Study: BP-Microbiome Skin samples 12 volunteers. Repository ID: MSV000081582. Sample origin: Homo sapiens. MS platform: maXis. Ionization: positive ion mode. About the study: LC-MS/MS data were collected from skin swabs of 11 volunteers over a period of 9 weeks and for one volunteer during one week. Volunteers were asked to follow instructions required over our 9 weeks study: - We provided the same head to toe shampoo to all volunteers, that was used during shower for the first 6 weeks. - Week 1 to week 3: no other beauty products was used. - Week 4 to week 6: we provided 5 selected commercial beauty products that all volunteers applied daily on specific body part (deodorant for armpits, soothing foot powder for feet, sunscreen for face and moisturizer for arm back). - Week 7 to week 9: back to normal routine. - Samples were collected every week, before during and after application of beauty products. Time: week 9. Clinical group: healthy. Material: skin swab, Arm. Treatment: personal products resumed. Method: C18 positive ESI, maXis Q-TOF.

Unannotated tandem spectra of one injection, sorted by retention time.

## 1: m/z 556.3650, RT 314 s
mz_values = [554.308, 461.142, 389.152, 297.115, 287.210, 279.160, 273.174, 270.174, 269.108, 233.164, 219.036, 171.097, 161.098, 138.097];
intensity_values = [395, 357, 331, 510, 452, 318, 344, 1000, 318, 388, 331, 369, 395, 395];

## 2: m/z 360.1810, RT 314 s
mz_values = [358.295, 345.117, 343.144, 331.215, 327.109, 318.972, 309.070, 267.870, 230.018, 224.933, 164.077, 163.076, 106.968, 89.939];
intensity_values = [304, 973, 372, 203, 365, 263, 311, 270, 406, 311, 263, 1000, 263, 311];

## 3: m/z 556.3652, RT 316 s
mz_values = [457.125, 410.238, 287.175, 273.115, 272.174, 271.173, 270.174, 259.170, 227.123, 224.134, 193.059, 173.108, 167.109, 146.099];
intensity_values = [303, 400, 273, 327, 345, 291, 1000, 285, 327, 279, 388, 333, 315, 267];

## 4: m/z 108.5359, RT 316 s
mz_values = [99.535, 99.230, 98.512, 97.515];
intensity_values = [208, 112, 1000, 1000];

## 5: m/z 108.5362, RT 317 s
mz_values = [98.513, 97.515, 90.528];
intensity_values = [1000, 369, 344];

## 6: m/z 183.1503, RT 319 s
mz_values = [177.983, 165.117, 165.089, 156.140, 156.074, 145.101, 140.045, 125.058, 123.124, 123.100, 97.971];
intensity_values = [553, 412, 404, 1000, 430, 404, 281, 526, 404, 562, 421];

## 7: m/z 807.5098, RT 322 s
mz_values = [533.902, 395.320, 394.311, 393.309, 336.313, 335.374, 335.303, 315.170, 291.250, 290.245, 269.263, 268.262, 179.836, 126.051];
intensity_values = [49, 110, 314, 1000, 96, 59, 145, 52, 60, 178, 100, 92, 51, 47];

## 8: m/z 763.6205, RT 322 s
mz_values = [763.625, 501.155, 475.129, 465.893, 394.308, 393.310, 390.298, 336.303, 291.245, 290.241, 268.994, 268.261, 184.068, 155.013];
intensity_values = [463, 93, 72, 89, 309, 1000, 214, 99, 126, 176, 93, 120, 75, 73];

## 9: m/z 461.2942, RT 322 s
mz_values = [416.207, 415.215, 393.309, 346.167, 335.301, 305.213, 280.966, 268.259, 220.179, 181.110, 129.055, 119.093, 111.042, 107.089];
intensity_values = [294, 311, 1000, 294, 311, 367, 278, 422, 300, 261, 244, 422, 328, 261];

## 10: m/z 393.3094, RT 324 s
mz_values = [393.309, 375.243, 368.188, 335.360, 335.303, 327.143, 291.252, 290.289, 290.244, 268.263, 249.031, 201.147, 126.049, 113.939];
intensity_values = [1000, 53, 77, 61, 202, 49, 58, 59, 210, 152, 66, 67, 136, 70];

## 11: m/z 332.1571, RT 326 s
mz_values = [330.315, 315.166, 269.268, 196.140, 180.180, 171.100, 168.993, 166.996, 153.123, 150.985, 149.057, 149.015, 148.988, 105.034];
intensity_values = [104, 106, 172, 71, 107, 95, 82, 73, 85, 71, 198, 82, 1000, 68];

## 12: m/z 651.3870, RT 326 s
mz_values = [413.195, 343.212, 328.201, 327.276, 327.200, 327.050, 326.200, 275.152, 183.171, 144.035];
intensity_values = [45, 42, 76, 60, 120, 45, 1000, 41, 66, 122];

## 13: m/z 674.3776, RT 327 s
mz_values = [672.314, 655.284, 639.319, 491.128, 475.116, 473.119, 383.143, 365.132, 353.136, 332.159, 331.155, 308.964, 290.953, 148.988];
intensity_values = [89, 188, 107, 119, 90, 97, 166, 131, 215, 293, 1000, 136, 95, 543];

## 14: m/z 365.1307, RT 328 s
mz_values = [365.127, 347.759, 331.197, 298.162, 293.163, 277.266, 276.151, 275.152, 258.144, 257.141, 239.138, 197.227, 193.125, 133.086];
intensity_values = [670, 235, 194, 184, 224, 241, 211, 1000, 173, 364, 214, 197, 187, 173];

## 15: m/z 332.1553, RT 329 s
mz_values = [332.152, 296.233, 270.273, 269.265, 268.268, 257.216, 255.230, 239.195, 166.998, 166.964, 150.988, 149.058, 148.989, 105.035];
intensity_values = [79, 62, 92, 97, 66, 59, 63, 63, 172, 63, 102, 131, 1000, 72];

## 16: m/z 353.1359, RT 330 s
mz_values = [322.328, 311.030, 267.155, 256.101];
intensity_values = [950, 150, 650, 1000];

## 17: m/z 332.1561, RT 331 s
mz_values = [332.159, 302.099, 270.264, 269.259, 198.130, 150.980, 150.063, 149.991, 149.059, 148.989, 126.055, 114.993, 105.037, 93.067];
intensity_values = [103, 102, 78, 188, 83, 129, 198, 177, 752, 1000, 84, 79, 101, 79];

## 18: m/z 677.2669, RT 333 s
mz_values = [677.263, 639.375, 366.295, 365.178, 365.135, 354.135, 353.135, 337.102, 333.156, 332.158, 331.156, 277.180, 227.121, 148.986];
intensity_values = [428, 139, 250, 151, 258, 195, 1000, 294, 161, 213, 270, 167, 131, 213];

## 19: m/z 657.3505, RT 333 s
mz_values = [654.300, 637.356, 605.323, 345.327, 341.290, 339.111, 333.152, 331.155, 326.203, 314.200, 292.294, 239.126, 159.081, 148.991];
intensity_values = [508, 450, 450, 508, 458, 850, 558, 1000, 750, 608, 442, 483, 425, 742];

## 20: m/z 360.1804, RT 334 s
mz_values = [347.403, 344.323, 343.133, 342.130, 341.131, 239.201, 227.120, 190.951, 190.117, 164.084, 163.076, 154.931, 105.033, 95.090];
intensity_values = [364, 455, 397, 413, 793, 355, 397, 1000, 438, 471, 901, 364, 446, 512];

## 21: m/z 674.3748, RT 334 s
mz_values = [619.225, 543.318, 399.111, 353.136, 343.148, 338.099, 337.101, 331.156, 275.921, 246.802, 194.013, 163.079, 149.066, 148.989];
intensity_values = [544, 382, 382, 390, 588, 485, 963, 1000, 448, 382, 397, 463, 515, 390];

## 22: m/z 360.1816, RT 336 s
mz_values = [333.088, 327.262, 324.133, 323.132, 240.207, 232.078, 190.951, 189.165, 185.153, 177.069, 163.074, 155.105, 125.091, 95.084];
intensity_values = [343, 511, 409, 416, 380, 328, 401, 482, 328, 503, 1000, 409, 409, 496];

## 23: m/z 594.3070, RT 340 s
mz_values = [578.334, 454.151, 383.206, 338.102, 337.104, 311.126, 291.140, 290.143, 279.166, 265.067, 251.128, 217.049, 204.061, 161.056];
intensity_values = [246, 181, 208, 223, 1000, 261, 173, 204, 200, 208, 242, 173, 188, 196];

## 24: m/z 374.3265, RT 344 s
mz_values = [374.331, 372.293, 341.199, 298.915, 283.029, 279.236, 275.264, 261.236, 256.232, 255.232, 231.219, 227.201, 208.116, 158.916];
intensity_values = [642, 198, 184, 106, 133, 218, 177, 167, 191, 1000, 174, 171, 218, 133];

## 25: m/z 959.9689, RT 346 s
mz_values = [959.967, 955.662, 879.940, 582.376, 572.754, 496.174, 453.164, 387.186, 365.289, 341.088, 338.231, 315.191, 263.131, 256.158];
intensity_values = [1000, 483, 407, 432, 441, 424, 483, 500, 449, 525, 636, 441, 483, 449];

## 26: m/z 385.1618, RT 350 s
mz_values = [385.163, 383.226, 365.131, 341.092, 329.203, 326.205, 312.880, 284.231, 283.120, 223.204, 223.127, 203.108, 195.172, 151.112];
intensity_values = [1000, 279, 323, 316, 222, 184, 171, 158, 266, 171, 348, 367, 253, 285];

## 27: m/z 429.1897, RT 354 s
mz_values = [429.190, 424.771, 412.314, 398.807, 349.302, 349.243, 344.220, 326.238, 220.976, 184.078, 159.116, 142.942, 114.091, 107.093];
intensity_values = [1000, 260, 260, 230, 260, 294, 284, 284, 240, 260, 225, 284, 319, 274];

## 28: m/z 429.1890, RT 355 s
mz_values = [429.189, 386.189, 385.182, 380.840, 349.291, 292.923, 245.137, 199.116, 195.144, 184.003, 178.118, 169.087, 142.942, 140.069];
intensity_values = [1000, 132, 118, 126, 126, 126, 116, 121, 187, 129, 129, 161, 118, 126];

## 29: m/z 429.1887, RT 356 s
mz_values = [429.186, 422.157, 421.875, 412.229, 409.208, 400.166, 369.172, 349.298, 311.198, 309.164, 295.166, 195.123, 142.935, 118.082];
intensity_values = [1000, 281, 597, 298, 339, 275, 327, 597, 304, 298, 427, 503, 363, 292];

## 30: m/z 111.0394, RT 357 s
mz_values = [99.010, 97.028, 97.009, 91.026, 87.041, 79.052, 79.019, 74.975];
intensity_values = [724, 474, 803, 1000, 224, 197, 908, 947];

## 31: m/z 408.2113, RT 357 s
mz_values = [391.351, 383.191, 364.747, 355.227, 339.252, 329.246, 328.258, 327.251, 300.911, 267.123, 243.193, 211.098, 161.020, 123.116];
intensity_values = [206, 179, 288, 171, 179, 230, 261, 1000, 198, 195, 222, 230, 195, 261];

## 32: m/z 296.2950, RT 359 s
mz_values = [279.229, 279.170, 258.793, 237.072, 234.094, 233.112, 224.942, 129.831, 128.113];
intensity_values = [846, 723, 92, 1000, 92, 292, 754, 92, 769];

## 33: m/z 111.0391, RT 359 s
mz_values = [104.887, 103.902, 100.032, 99.012, 88.024, 87.004, 79.016];
intensity_values = [323, 735, 265, 1000, 882, 971, 971];

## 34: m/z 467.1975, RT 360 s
mz_values = [451.363, 371.280, 366.168, 361.219, 356.162, 349.135, 337.219, 333.179, 299.203, 291.177, 273.170, 171.097, 163.032, 143.073];
intensity_values = [606, 986, 620, 634, 676, 606, 930, 634, 1000, 690, 549, 648, 577, 930];

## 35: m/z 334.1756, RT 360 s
mz_values = [332.203, 314.200, 300.701, 273.200, 271.206, 254.221, 253.977, 253.250, 253.217, 150.166, 150.069, 149.063, 107.066, 90.005];
intensity_values = [162, 68, 205, 105, 134, 120, 85, 137, 1000, 85, 168, 182, 111, 194];

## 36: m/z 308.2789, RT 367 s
mz_values = [293.172, 291.958, 291.249, 246.958, 246.194, 238.120, 230.226, 216.888, 209.118, 151.115, 151.095, 150.973, 133.090, 89.061];
intensity_values = [161, 175, 1000, 140, 189, 144, 232, 182, 158, 189, 761, 309, 218, 161];

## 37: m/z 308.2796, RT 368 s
mz_values = [296.890, 292.254, 291.249, 272.875, 271.229, 247.227, 223.113, 220.070, 193.120, 153.184, 151.095, 117.090, 90.973, 89.058];
intensity_values = [219, 279, 205, 205, 274, 246, 274, 363, 256, 219, 1000, 214, 228, 595];

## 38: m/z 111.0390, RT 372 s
mz_values = [108.519, 99.535, 98.514];
intensity_values = [367, 403, 1000];

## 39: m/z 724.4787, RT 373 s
mz_values = [711.342, 630.483, 501.143, 393.169, 381.160, 375.155, 359.186, 356.229, 355.233, 354.230, 354.015];
intensity_values = [75, 46, 47, 44, 43, 42, 139, 93, 167, 1000, 42];

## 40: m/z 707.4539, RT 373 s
mz_values = [705.428, 704.422, 443.140, 381.168, 365.137, 360.217, 357.248, 356.224, 355.231, 354.278, 354.231, 299.258, 291.822, 144.032];
intensity_values = [94, 79, 86, 95, 94, 104, 91, 138, 158, 90, 1000, 75, 94, 279];

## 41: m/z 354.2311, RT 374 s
mz_values = [354.229, 323.318, 322.161, 293.189, 271.252, 212.211, 211.207, 195.125, 144.032, 117.056, 112.117, 109.100, 107.070, 90.062];
intensity_values = [1000, 214, 244, 214, 269, 378, 903, 256, 769, 286, 202, 202, 260, 235];

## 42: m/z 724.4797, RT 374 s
mz_values = [711.346, 687.420, 427.142, 411.172, 393.153, 375.155, 359.183, 356.230, 355.235, 354.233, 337.199, 251.881, 211.202, 144.033];
intensity_values = [183, 48, 49, 80, 72, 54, 91, 136, 322, 1000, 69, 61, 107, 82];

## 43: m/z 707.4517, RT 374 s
mz_values = [604.678, 366.139, 365.264, 365.136, 355.230, 354.230, 352.028, 344.152, 338.216, 333.204, 308.961, 211.211, 194.975, 144.036];
intensity_values = [75, 198, 76, 1000, 424, 705, 94, 82, 84, 80, 78, 87, 91, 98];

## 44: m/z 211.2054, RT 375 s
mz_values = [211.208, 197.076, 187.125, 184.216, 135.111, 105.033, 95.090, 93.067, 85.103, 80.949];
intensity_values = [767, 750, 1000, 817, 800, 833, 1000, 867, 900, 700];

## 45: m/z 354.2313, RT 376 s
mz_values = [354.230, 337.202, 227.136, 212.206, 211.205, 177.130, 144.028, 119.088, 117.058, 110.107, 109.100, 109.065, 95.084, 89.053];
intensity_values = [386, 646, 370, 433, 1000, 496, 433, 346, 409, 527, 402, 394, 465, 378];

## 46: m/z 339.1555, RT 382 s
mz_values = [337.106, 336.303, 322.250, 305.244, 303.299, 299.196, 276.969, 237.213, 142.944, 125.098, 120.985, 105.068, 100.073, 97.101];
intensity_values = [707, 554, 923, 954, 1000, 723, 631, 539, 600, 908, 707, 831, 754, 539];

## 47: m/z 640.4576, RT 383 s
mz_values = [621.432, 439.182, 387.158, 371.165, 330.239, 329.246, 312.222, 233.036, 230.060, 227.177, 166.092, 137.131, 133.088, 125.870];
intensity_values = [465, 431, 424, 694, 403, 646, 1000, 438, 361, 639, 382, 396, 368, 438];

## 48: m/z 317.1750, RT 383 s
mz_values = [263.232, 257.059, 237.173, 209.181, 183.135, 155.107, 149.062, 143.108, 121.103, 120.957, 116.952, 111.079, 105.064, 95.090];
intensity_values = [426, 509, 445, 482, 491, 416, 851, 435, 676, 1000, 416, 454, 639, 648];

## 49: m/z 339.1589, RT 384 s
mz_values = [339.157, 323.189, 321.247, 295.234, 282.100, 269.265, 267.187, 237.776, 220.875, 217.840, 163.098, 162.951, 142.944, 141.084];
intensity_values = [1000, 235, 123, 123, 175, 209, 112, 160, 149, 183, 119, 149, 291, 220];

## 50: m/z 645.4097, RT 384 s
mz_values = [643.443, 611.358, 437.483, 397.161, 366.142, 334.199, 320.187, 318.179, 317.174, 305.911, 251.198, 233.115, 171.112, 120.960];
intensity_values = [395, 395, 346, 389, 414, 352, 395, 525, 1000, 340, 364, 340, 444, 562];

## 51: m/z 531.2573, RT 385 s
mz_values = [531.256, 529.340, 412.237, 398.815, 397.264, 367.265, 343.225, 339.161, 257.247, 245.143, 227.126, 142.937, 133.083, 110.103];
intensity_values = [1000, 497, 436, 315, 303, 273, 291, 339, 303, 315, 643, 406, 333, 364];

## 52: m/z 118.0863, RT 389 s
mz_values = [118.087, 115.544];
intensity_values = [1000, 190];

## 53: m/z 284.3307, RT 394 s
mz_values = [284.331, 275.145, 269.147, 269.098, 267.168, 265.967, 247.247, 226.914, 219.209, 185.194, 177.159, 149.132, 83.082, 83.026];
intensity_values = [1000, 128, 141, 88, 181, 92, 99, 111, 88, 118, 80, 116, 107, 105];

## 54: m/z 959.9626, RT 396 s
mz_values = [959.971, 864.645, 667.408, 585.263, 491.288, 481.267, 378.261, 362.026, 345.290, 324.323, 296.168, 272.888, 209.118, 118.002];
intensity_values = [1000, 396, 331, 396, 351, 344, 351, 338, 338, 370, 442, 344, 344, 487];

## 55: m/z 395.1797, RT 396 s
mz_values = [395.185, 393.233, 377.325, 337.102, 309.279, 227.200, 226.920, 219.142, 195.172, 158.961, 147.122, 120.990, 99.042, 83.080];
intensity_values = [140, 117, 103, 101, 1000, 261, 101, 115, 117, 122, 167, 112, 124, 138];

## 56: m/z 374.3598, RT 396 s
mz_values = [374.358, 372.349, 356.371, 355.116, 339.352, 338.348, 320.324, 284.263, 283.259, 260.096, 177.114, 164.079, 119.049, 113.098];
intensity_values = [1000, 415, 250, 270, 298, 210, 206, 363, 706, 254, 266, 222, 282, 218];

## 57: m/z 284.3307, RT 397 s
mz_values = [284.330, 280.144, 269.245, 265.247, 248.238, 185.156, 166.166, 155.159, 143.106, 140.146, 139.145, 129.093, 112.119, 81.065];
intensity_values = [1000, 115, 94, 134, 82, 84, 82, 76, 166, 84, 69, 86, 124, 103];

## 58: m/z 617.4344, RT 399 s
mz_values = [617.435, 597.445, 564.889, 524.809, 483.332, 466.185, 449.372, 314.771, 296.983, 291.730, 283.267, 213.217, 210.117, 133.087];
intensity_values = [1000, 254, 348, 249, 299, 289, 293, 293, 279, 303, 259, 249, 244, 507];

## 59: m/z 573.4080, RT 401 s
mz_values = [565.882, 565.395, 537.417, 511.168, 483.267, 481.791, 369.214, 298.166, 185.901, 177.106, 133.085, 113.136, 105.076, 102.070];
intensity_values = [362, 1000, 423, 376, 362, 342, 376, 362, 369, 329, 611, 383, 537, 537];

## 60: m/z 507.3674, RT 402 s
mz_values = [505.003, 499.355, 498.850, 467.289, 445.151, 407.192, 406.240, 316.226, 276.159, 265.164, 243.152, 133.088, 124.081, 89.060];
intensity_values = [489, 885, 1000, 511, 481, 473, 481, 473, 573, 481, 664, 924, 618, 809];

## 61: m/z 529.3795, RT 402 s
mz_values = [529.383, 520.870, 501.987, 385.183, 350.247, 294.702, 257.254, 199.124, 169.194, 133.091, 133.078, 117.093, 102.068, 87.044];
intensity_values = [1000, 448, 471, 463, 434, 537, 515, 544, 471, 507, 441, 456, 434, 441];

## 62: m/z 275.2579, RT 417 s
mz_values = [273.713, 257.251, 253.942, 241.970, 169.194, 134.060, 121.101, 113.131, 107.071, 99.119, 89.078, 89.059, 85.122, 85.102];
intensity_values = [365, 652, 496, 356, 530, 322, 591, 617, 1000, 626, 435, 861, 687, 469];

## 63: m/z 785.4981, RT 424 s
mz_values = [783.473, 768.413, 471.233, 421.199, 409.200, 389.221, 388.220, 387.219, 384.259, 383.263, 382.266, 311.191, 305.922, 148.987];
intensity_values = [146, 167, 313, 155, 146, 183, 372, 1000, 148, 242, 146, 144, 151, 546];

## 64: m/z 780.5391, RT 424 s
mz_values = [777.514, 565.640, 409.201, 397.206, 383.273, 382.263, 369.306, 333.230, 283.153, 239.234, 219.036, 200.113, 199.102, 123.120];
intensity_values = [133, 137, 166, 150, 161, 1000, 111, 108, 115, 188, 130, 108, 130, 126];

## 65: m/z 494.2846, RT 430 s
mz_values = [494.281, 480.788, 449.132, 425.181, 416.332, 415.330, 414.324, 413.407, 413.324, 276.873, 247.133, 203.176, 193.120, 155.105];
intensity_values = [176, 97, 119, 99, 101, 94, 253, 96, 1000, 101, 122, 101, 114, 97];

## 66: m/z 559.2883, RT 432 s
mz_values = [559.287, 519.150, 515.267, 500.345, 480.430, 474.324, 439.335, 283.180, 258.186, 250.190, 227.204, 177.119, 141.087, 89.061];
intensity_values = [1000, 76, 85, 68, 67, 68, 98, 77, 72, 90, 76, 88, 72, 98];

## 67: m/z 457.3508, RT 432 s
mz_values = [457.350, 420.317, 399.201, 398.206, 397.320, 377.167, 323.261, 275.215, 233.930, 156.089, 133.090, 127.116, 95.051, 89.064];
intensity_values = [1000, 219, 251, 267, 259, 194, 206, 231, 215, 206, 198, 215, 206, 287];

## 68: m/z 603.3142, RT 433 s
mz_values = [603.315, 524.423, 483.369, 479.399, 413.098, 323.783, 311.289, 271.268, 265.158, 262.078, 239.083, 198.141, 168.110, 163.078];
intensity_values = [1000, 50, 132, 52, 50, 59, 52, 49, 54, 58, 54, 48, 62, 56];

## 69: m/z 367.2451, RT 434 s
mz_values = [367.246, 365.264, 365.228, 365.198, 365.133, 337.113, 331.259, 317.182, 311.192, 290.303, 285.141, 205.065, 173.155, 135.079];
intensity_values = [1000, 167, 221, 192, 333, 130, 123, 210, 130, 207, 163, 163, 181, 188];

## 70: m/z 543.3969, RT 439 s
mz_values = [537.873, 535.386, 500.385, 428.253, 355.277, 234.179, 232.124, 177.112, 171.118, 133.086, 131.071, 113.142, 97.101, 89.060];
intensity_values = [627, 712, 542, 627, 576, 593, 551, 822, 542, 1000, 687, 746, 551, 712];

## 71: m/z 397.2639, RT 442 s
mz_values = [378.319, 353.327, 351.200, 325.158, 317.319, 317.295, 311.286, 299.159, 223.118, 205.045, 187.027, 107.072, 89.057, 85.104];
intensity_values = [621, 442, 463, 484, 537, 463, 579, 505, 758, 453, 653, 1000, 442, 674];

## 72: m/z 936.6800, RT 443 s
mz_values = [936.677, 831.929, 620.348, 465.250, 441.224, 415.190, 405.229, 241.250, 134.090, 133.998, 133.082, 126.135, 125.140, 124.084];
intensity_values = [1000, 306, 318, 324, 358, 295, 289, 318, 410, 330, 399, 330, 301, 364];

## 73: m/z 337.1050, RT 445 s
mz_values = [337.105, 335.258, 330.210, 329.189, 249.150, 224.194, 224.126, 185.895, 170.160, 151.098, 144.962, 132.987, 114.092];
intensity_values = [1000, 187, 471, 226, 264, 387, 361, 568, 316, 303, 342, 200, 310];

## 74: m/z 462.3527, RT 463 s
mz_values = [457.313, 453.846, 453.486, 417.238, 349.225, 348.732, 334.781, 329.192, 268.978, 242.874, 232.136, 177.107, 141.172, 89.059];
intensity_values = [396, 440, 509, 409, 390, 403, 409, 384, 396, 390, 421, 484, 384, 1000];

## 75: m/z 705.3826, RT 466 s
mz_values = [705.384, 615.446, 590.860, 585.427, 416.714, 405.353, 401.771, 327.201, 325.240, 221.180, 183.106, 169.199, 140.076, 89.072];
intensity_values = [1000, 142, 146, 219, 142, 148, 160, 130, 142, 132, 128, 167, 130, 155];

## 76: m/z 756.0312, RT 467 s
mz_values = [756.028, 747.014, 694.441, 640.135, 557.585, 540.893, 283.266, 239.176, 226.268, 222.142, 184.073, 178.101, 144.078, 111.071];
intensity_values = [1000, 447, 432, 424, 477, 485, 720, 599, 424, 432, 508, 523, 424, 508];

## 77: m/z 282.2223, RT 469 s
mz_values = [282.223, 259.901, 216.926, 211.141, 210.126, 202.907, 185.885, 166.985, 163.146, 134.092, 131.071, 109.100, 80.947];
intensity_values = [1000, 200, 157, 235, 192, 188, 137, 216, 271, 200, 173, 129, 200];

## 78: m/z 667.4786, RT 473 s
mz_values = [667.475, 659.474, 658.981, 547.366, 402.847, 366.264, 357.340, 239.155, 199.127, 178.121, 153.162, 133.085, 125.098, 102.068];
intensity_values = [1000, 370, 231, 231, 275, 387, 234, 197, 217, 205, 199, 277, 208, 379];

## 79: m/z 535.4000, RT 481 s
mz_values = [535.395, 488.205, 467.375, 406.246, 395.224, 352.793, 338.271, 274.174, 274.105, 263.161, 227.193, 177.114, 155.184, 89.057];
intensity_values = [615, 1000, 452, 489, 548, 452, 430, 578, 526, 489, 415, 430, 437, 504];

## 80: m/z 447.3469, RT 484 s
mz_values = [439.315, 329.679, 329.189, 327.190, 318.695, 313.320, 308.853, 188.105, 186.889, 166.092, 144.073, 133.088, 113.132, 97.101];
intensity_values = [759, 926, 1000, 593, 639, 621, 602, 602, 621, 611, 639, 593, 574, 629];

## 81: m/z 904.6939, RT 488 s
mz_values = [904.692, 867.606, 771.487, 764.150, 480.243, 435.889, 341.280, 282.247, 241.102, 193.056, 177.114, 173.159, 115.111, 97.101];
intensity_values = [1000, 262, 262, 243, 233, 272, 262, 291, 311, 301, 311, 277, 490, 286];

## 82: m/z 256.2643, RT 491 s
mz_values = [256.266, 251.906, 223.980, 163.073, 98.097, 97.107];
intensity_values = [1000, 97, 133, 74, 123, 109];

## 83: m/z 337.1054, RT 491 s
mz_values = [337.107, 335.247, 320.974, 319.274, 293.250, 224.129, 200.951, 194.922, 184.883, 181.158, 169.028, 160.985, 137.973, 133.088];
intensity_values = [1000, 453, 640, 558, 826, 860, 523, 558, 407, 558, 558, 616, 523, 663];

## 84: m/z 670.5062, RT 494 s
mz_values = [670.504, 667.983, 603.407, 453.262, 311.872, 311.226, 309.905, 249.178, 177.119, 146.125, 137.108, 133.106, 133.083, 99.078];
intensity_values = [1000, 250, 221, 250, 198, 198, 217, 246, 268, 232, 198, 224, 224, 195];

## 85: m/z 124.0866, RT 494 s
mz_values = [124.087, 123.099, 122.814];
intensity_values = [1000, 664, 112];

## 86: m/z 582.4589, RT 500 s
mz_values = [582.453, 566.455, 565.464, 541.420, 538.432, 511.538, 421.344, 360.334, 305.172, 237.109, 111.077, 102.068, 89.063, 87.044];
intensity_values = [1000, 317, 317, 322, 367, 272, 272, 344, 278, 311, 367, 450, 400, 283];

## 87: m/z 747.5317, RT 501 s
mz_values = [747.534, 741.512, 740.018, 739.507, 739.021, 446.713, 284.184, 265.165, 177.109, 175.099, 133.086, 124.081, 117.092, 89.057];
intensity_values = [1000, 177, 168, 219, 343, 182, 194, 182, 256, 171, 343, 177, 210, 221];

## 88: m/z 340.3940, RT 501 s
mz_values = [340.393, 321.294, 301.146, 294.231, 278.791, 105.035];
intensity_values = [1000, 16, 76, 73, 97, 47];

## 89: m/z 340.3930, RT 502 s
mz_values = [340.395, 321.297, 306.722, 299.981, 267.893, 213.145, 213.008, 208.905, 193.117, 192.907, 184.890, 107.097, 95.047];
intensity_values = [1000, 81, 18, 162, 63, 147, 117, 99, 81, 174, 153, 126, 114];

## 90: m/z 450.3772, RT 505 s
mz_values = [450.378, 432.377, 406.357, 405.361, 384.742, 275.185, 226.950, 195.120, 149.026, 133.087, 128.956, 126.856, 116.049, 113.102];
intensity_values = [530, 444, 453, 1000, 479, 453, 504, 479, 453, 795, 940, 709, 496, 684];

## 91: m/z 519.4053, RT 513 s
mz_values = [487.336, 407.305, 349.823, 328.263, 301.719, 298.740, 242.208, 214.159, 181.957, 173.154, 145.120, 115.112, 115.079, 81.033];
intensity_values = [190, 222, 194, 254, 251, 321, 187, 200, 203, 1000, 267, 340, 184, 238];
